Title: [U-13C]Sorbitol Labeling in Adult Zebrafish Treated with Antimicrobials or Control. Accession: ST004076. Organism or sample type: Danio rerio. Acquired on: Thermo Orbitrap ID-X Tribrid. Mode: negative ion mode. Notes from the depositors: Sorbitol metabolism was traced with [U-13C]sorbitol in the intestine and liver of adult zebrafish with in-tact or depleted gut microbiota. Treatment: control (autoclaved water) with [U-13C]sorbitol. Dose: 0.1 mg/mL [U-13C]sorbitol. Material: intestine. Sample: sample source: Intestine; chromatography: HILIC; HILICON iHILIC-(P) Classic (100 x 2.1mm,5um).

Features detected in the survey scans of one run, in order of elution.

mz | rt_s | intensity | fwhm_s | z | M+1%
171.041 | 348 | 3.8e3 | 8 | - | -
125.900 | 349 | 2.0e4 | 20 | - | -
112.052 | 349 | 1.6e4 | 26 | - | -
99.009 | 349 | 5.3e3 | 10 | - | -
255.233 | 349 | 3.6e4 | 48 | - | -
293.176 | 349 | 1.3e4 | 84 | - | -
531.300 | 350 | 3.0e4 | 2 | 1 | 24
270.101 | 350 | 1.5e4 | 27 | - | -
243.009 | 350 | 7.7e3 | 51 | - | -
169.098 | 350 | 4.9e3 | 29 | - | -
187.072 | 350 | 4.1e3 | 7 | - | -
149.047 | 351 | 1.4e4 | 3 | - | -
114.936 | 352 | 1.3e4 | 6 | - | -
116.928 | 352 | 6.8e3 | 21 | - | -
148.062 | 353 | 5.2e4 | 5 | 1 | 4
174.956 | 353 | 2.0e4 | 24 | - | -
215.082 | 354 | 5.0e3 | 8 | - | -
220.084 | 354 | 4.4e3 | 4 | - | -
149.043 | 354 | 3.8e3 | 4 | - | -
147.030 | 355 | 1.1e4 | 22 | 1 | 9
131.035 | 355 | 9.4e3 | 25 | - | -
156.001 | 355 | 6.8e3 | 30 | - | -
134.894 | 355 | 5.4e3 | 14 | - | -
299.070 | 355 | 4.7e3 | 10 | - | -
116.929 | 355 | 4.0e3 | 4 | - | -
121.031 | 355 | 3.5e4 | 4 | - | -
226.996 | 355 | 2.9e4 | 14 | 1 | 7
100.040 | 355 | 4.0e3 | 12 | - | -
283.079 | 356 | 4.8e4 | 10 | 1 | 8
173.009 | 356 | 6.0e3 | 14 | - | -
357.251 | 356 | 5.0e3 | 4 | 1 | 15
258.056 | 356 | 4.5e3 | 23 | - | -
230.046 | 356 | 9.2e3 | 9 | - | -
305.208 | 356 | 7.0e3 | 4 | - | -
244.031 | 356 | 4.6e3 | 9 | - | -
114.936 | 357 | 1.1e4 | 4 | - | -
116.050 | 357 | 3.7e3 | 8 | - | -
151.043 | 358 | 6.1e3 | 12 | - | -
99.009 | 358 | 4.0e3 | 10 | - | -
254.016 | 358 | 4.3e4 | 14 | 1 | 5
124.991 | 358 | 4.9e3 | 2 | - | -
119.947 | 358 | 4.4e3 | 23 | - | -
146.966 | 359 | 9.8e4 | 28 | - | -
117.020 | 359 | 6.0e3 | 6 | - | -
285.085 | 359 | 4.1e3 | 11 | - | -
248.975 | 359 | 3.8e3 | 6 | - | -
148.039 | 359 | 3.8e3 | 2 | - | -
203.086 | 360 | 6.5e3 | 9 | - | -
253.093 | 362 | 6.8e4 | 8 | - | -
146.082 | 362 | 5.9e4 | 4 | - | -
193.072 | 362 | 1.9e4 | 9 | 1 | 6
125.900 | 362 | 1.6e4 | 15 | - | -
94.981 | 362 | 3.4e4 | 11 | - | -
141.020 | 362 | 1.1e4 | 13 | - | -
112.999 | 363 | 6.3e3 | 43 | - | -
99.009 | 363 | 3.7e3 | 8 | - | -
158.061 | 364 | 1.6e4 | 11 | - | -
115.040 | 364 | 5.3e3 | 42 | - | -
169.850 | 364 | 3.9e3 | 4 | - | -
254.096 | 364 | 3.8e3 | 10 | - | -
88.004 | 365 | 4.3e3 | 10 | - | -
182.049 | 365 | 3.7e3 | 7 | - | -
116.072 | 365 | 1.0e5 | 2 | - | -
101.061 | 365 | 4.0e3 | 3 | - | -
120.035 | 365 | 3.7e3 | 4 | - | -
214.065 | 366 | 6.5e3 | 10 | - | -
259.068 | 366 | 3.7e3 | 14 | - | -
214.067 | 367 | 3.7e3 | 10 | - | -
114.936 | 367 | 1.4e4 | 8 | - | -
196.059 | 368 | 7.0e3 | 8 | - | -
167.852 | 368 | 4.0e3 | 4 | - | -
197.076 | 368 | 6.4e3 | 15 | - | -
80.917 | 369 | 1.2e5 | 2 | - | -
78.919 | 370 | 1.2e5 | 3 | - | -
171.066 | 370 | 7.1e3 | 18 | - | -
80.917 | 370 | 1.5e5 | 2 | - | -
157.036 | 371 | 3.8e3 | 8 | - | -
117.020 | 373 | 5.8e3 | 4 | - | -
124.991 | 373 | 1.7e4 | 6 | - | -
128.035 | 373 | 1.6e4 | 14 | 1 | 7
181.036 | 373 | 4.6e3 | 8 | - | -
165.894 | 373 | 4.2e3 | 21 | - | -
163.896 | 373 | 4.0e3 | 20 | - | -
178.816 | 375 | 3.7e3 | 11 | - | -
114.937 | 376 | 6.6e3 | 3 | - | -
140.919 | 376 | 1.0e4 | 17 | - | -
198.074 | 377 | 1.0e4 | 12 | 1 | 12
142.917 | 378 | 9.3e3 | 20 | - | -
212.059 | 378 | 5.8e3 | 10 | - | -
147.031 | 378 | 4.6e3 | 3 | - | -
116.076 | 378 | 9.6e3 | 3 | - | -
198.076 | 378 | 7.9e3 | 8 | 1 | 16
156.992 | 379 | 6.1e3 | 8 | - | -
345.080 | 380 | 4.5e3 | 9 | - | -
89.025 | 381 | 1.5e5 | 5 | - | -
196.073 | 381 | 1.4e5 | 4 | 1 | 2
125.900 | 381 | 1.0e4 | 6 | - | -
120.038 | 382 | 1.7e4 | 5 | - | -
270.946 | 382 | 8.6e3 | 22 | 1 | 9
171.847 | 382 | 5.9e3 | 23 | - | -
